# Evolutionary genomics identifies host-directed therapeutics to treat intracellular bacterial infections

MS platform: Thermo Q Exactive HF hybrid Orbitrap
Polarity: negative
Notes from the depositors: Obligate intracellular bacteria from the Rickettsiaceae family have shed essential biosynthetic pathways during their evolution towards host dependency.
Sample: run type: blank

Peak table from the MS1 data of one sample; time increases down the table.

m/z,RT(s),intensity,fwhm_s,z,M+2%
1461.156,749,1.9e5,7,-,-
637.506,749,1.7e5,29,-,-
374.164,749,1.1e5,13,-,-
225.149,749,1.1e5,6,-,-
278.185,749,1.1e5,13,-,-
223.134,749,8.6e4,7,-,-
407.283,749,7.8e4,3,-,-
295.228,750,3.0e5,45,-,-
373.009,750,1.4e5,4,-,-
295.182,750,1.2e5,13,-,-
389.064,750,1.8e5,8,-,-
446.234,750,1.7e5,8,-,-
485.279,750,1.7e5,25,-,-
1555.308,750,1.3e5,8,-,-
619.463,750,1.2e5,10,-,-
1505.180,750,1.2e5,18,-,-
1485.225,750,2.1e5,23,-,-
311.223,750,1.4e5,16,-,-
329.153,750,1.4e5,11,-,-
247.170,750,1.2e5,10,-,-
587.509,750,1.1e5,3,-,-
676.393,750,9.4e4,9,-,-
373.198,751,3.0e5,26,-,-
607.459,751,1.6e5,19,-,-
245.895,751,1.4e5,11,-,-
519.349,751,1.3e5,12,-,-
615.540,751,1.2e5,15,-,-
234.158,751,1.1e5,17,-,-
1487.229,751,1.0e5,5,-,-
315.254,751,8.9e4,5,-,-
341.966,751,2.1e5,24,-,-
277.217,751,2.0e5,18,-,-
257.947,751,1.7e5,15,-,-
493.359,751,1.6e5,19,-,-
462.136,751,1.2e5,27,-,-
338.208,751,9.4e4,5,-,-
401.899,751,8.9e4,6,-,-
377.237,751,7.9e4,4,-,-
269.131,752,2.9e5,20,-,-
533.422,752,2.5e5,22,-,-
271.228,752,1.9e5,41,-,-
526.248,752,1.6e5,25,-,-
425.181,752,1.5e5,26,-,-
581.298,752,1.4e5,12,-,-
453.395,752,1.2e5,31,-,-
362.045,752,1.1e5,10,-,-
265.947,752,1.0e5,13,-,-
323.187,752,2.8e5,14,-,-
321.210,752,2.1e5,19,-,-
328.168,752,1.8e5,20,-,-
1547.233,752,1.6e5,16,1,-
365.236,752,8.6e4,3,-,-
223.028,752,7.3e4,8,-,-
441.253,753,2.7e5,18,-,-
553.267,753,2.4e5,20,-,-
492.109,753,1.5e5,19,-,-
432.217,753,1.5e5,19,-,-
393.374,753,1.4e5,7,-,-
244.976,753,1.2e5,12,-,-
539.251,753,1.1e5,6,-,-
353.216,753,2.9e5,36,-,-
417.211,753,2.1e5,34,-,-
286.000,753,1.9e5,31,-,-
266.213,753,1.6e5,37,-,-
505.296,753,1.5e5,20,-,-
319.231,753,1.4e5,21,-,-
377.259,753,1.1e5,22,-,-
463.345,753,1.0e5,14,-,-
388.180,753,1.0e5,4,-,-
341.196,753,2.4e5,20,-,-
495.140,753,1.6e5,9,-,-
425.258,753,1.5e5,28,-,-
436.310,753,1.5e5,24,-,-
665.356,753,1.5e5,9,-,-
253.145,753,1.2e5,3,-,-
222.157,753,1.1e5,7,-,-
337.237,753,1.1e5,13,-,-
416.022,753,1.0e5,12,-,-
463.309,753,9.6e4,10,-,-
640.525,753,8.9e4,6,-,-
227.973,753,7.8e4,3,-,-
394.288,754,1.5e5,7,-,-
532.473,754,1.5e5,11,-,-
309.153,754,1.4e5,8,-,-
225.926,754,1.3e5,8,-,-
295.264,754,1.2e5,16,-,-
1115.894,754,1.1e5,2,-,-
428.874,754,1.0e5,10,-,-
357.175,754,9.9e4,4,-,-
482.333,754,8.4e4,3,-,-
529.306,754,8.4e4,4,-,-
466.327,754,8.4e4,3,-,-
369.301,754,2.7e5,36,-,-
274.181,754,1.6e5,5,-,-
251.201,754,1.4e5,16,-,-
249.023,754,1.1e5,15,-,-
449.329,754,8.6e4,8,-,-
239.201,755,2.0e5,40,-,-
225.186,755,1.4e5,25,-,-
934.730,755,9.6e4,6,-,-
467.410,755,8.7e4,4,-,-
406.271,755,8.0e4,2,-,-
401.073,755,1.4e5,2,-,-
341.270,755,1.3e5,8,-,-
382.377,755,1.2e5,18,-,-
584.273,755,1.0e5,9,-,-
534.425,755,7.7e4,2,-,-
633.344,755,7.1e4,6,-,-
494.106,756,1.4e5,7,-,-
706.569,756,1.0e5,7,-,-
430.870,756,8.6e4,3,-,-
312.006,756,1.6e5,21,-,-
469.284,756,1.1e5,12,-,-
361.163,756,7.7e4,2,-,-
255.160,756,7.6e4,4,-,-
599.526,756,7.5e4,6,-,-
624.577,756,1.3e5,7,-,-
627.552,756,8.2e4,5,-,-
249.149,756,7.8e4,3,-,-
253.144,756,7.7e4,9,-,-
236.098,756,7.2e4,4,-,-
341.146,757,1.3e5,5,-,-
413.908,757,1.1e5,3,-,-
335.296,757,9.0e4,6,-,-
242.220,757,7.8e4,8,-,-
339.087,757,6.9e4,3,-,-
280.024,757,2.0e5,9,-,-
237.108,757,1.5e5,8,-,-
425.109,757,7.5e4,6,-,-
256.963,758,2.1e5,17,-,-
221.971,758,1.9e5,8,-,-
439.284,758,9.0e4,13,-,-
473.283,758,8.8e4,5,-,-
351.134,758,8.2e4,7,-,-
244.976,758,8.2e4,4,-,-
443.284,758,1.7e5,19,-,-
313.239,758,1.2e5,10,-,-
278.185,758,1.1e5,4,-,-
1555.307,758,9.0e4,5,-,-
587.508,758,7.3e4,3,-,-
672.417,758,7.3e4,4,-,-
374.054,759,1.8e5,8,-,-
328.045,759,1.3e5,7,-,-
626.509,759,1.1e5,9,-,-
805.626,759,9.6e4,5,-,-
297.280,759,9.3e4,5,-,-
383.174,759,8.4e4,3,-,-
315.254,759,8.1e4,7,-,-
363.252,759,7.9e4,4,-,-
263.950,759,2.7e5,8,-,-
409.291,759,1.8e5,13,-,-
333.280,759,1.4e5,9,-,-
411.094,759,1.3e5,7,-,-
509.377,759,1.2e5,27,-,-
225.149,759,1.1e5,9,-,-
396.393,759,1.1e5,3,-,-
220.146,759,1.0e5,9,-,-
301.973,759,8.0e4,6,-,-
301.217,759,8.0e4,5,-,-
226.144,759,7.9e4,12,-,-
228.980,759,7.8e4,9,-,-
330.166,759,6.9e4,3,-,-
301.794,759,2.1e5,6,-,-
373.314,759,1.1e5,10,-,-
308.268,759,1.1e5,8,-,-
483.328,759,7.2e4,3,-,-
299.994,760,1.4e5,8,-,-
435.332,760,1.4e5,3,-,-
496.067,760,9.7e4,6,-,-
296.231,760,6.6e4,4,-,-
705.567,760,1.6e5,4,-,-
286.036,760,1.2e5,7,-,-
256.906,760,8.7e4,6,-,-
689.537,760,8.1e4,9,-,-
255.241,760,8.1e4,3,-,-
413.291,761,9.4e4,5,-,-
310.284,761,7.8e4,9,-,-
407.169,761,7.1e4,2,-,-
274.015,761,2.5e5,8,-,-
244.953,761,1.1e5,6,-,-
593.054,761,9.9e4,5,-,-
222.840,761,8.6e4,5,-,-
344.040,761,7.8e4,3,-,-
241.181,761,6.9e4,6,-,-
376.051,761,6.7e4,6,-,-
377.011,762,2.8e5,6,-,-
387.956,762,2.2e5,8,-,-
666.540,762,1.0e5,7,-,-
543.054,762,9.3e4,3,-,-
301.912,762,7.8e4,5,-,-
451.091,762,7.7e4,3,-,-
268.963,762,7.5e4,5,-,-
640.525,762,7.4e4,9,-,-
221.020,762,6.8e4,5,-,-
328.931,762,1.7e5,8,-,-
667.552,762,1.4e5,4,-,-
413.908,762,9.8e4,3,-,-
425.918,762,8.9e4,3,-,-
373.940,762,8.4e4,4,-,-
260.042,763,9.1e4,3,-,-
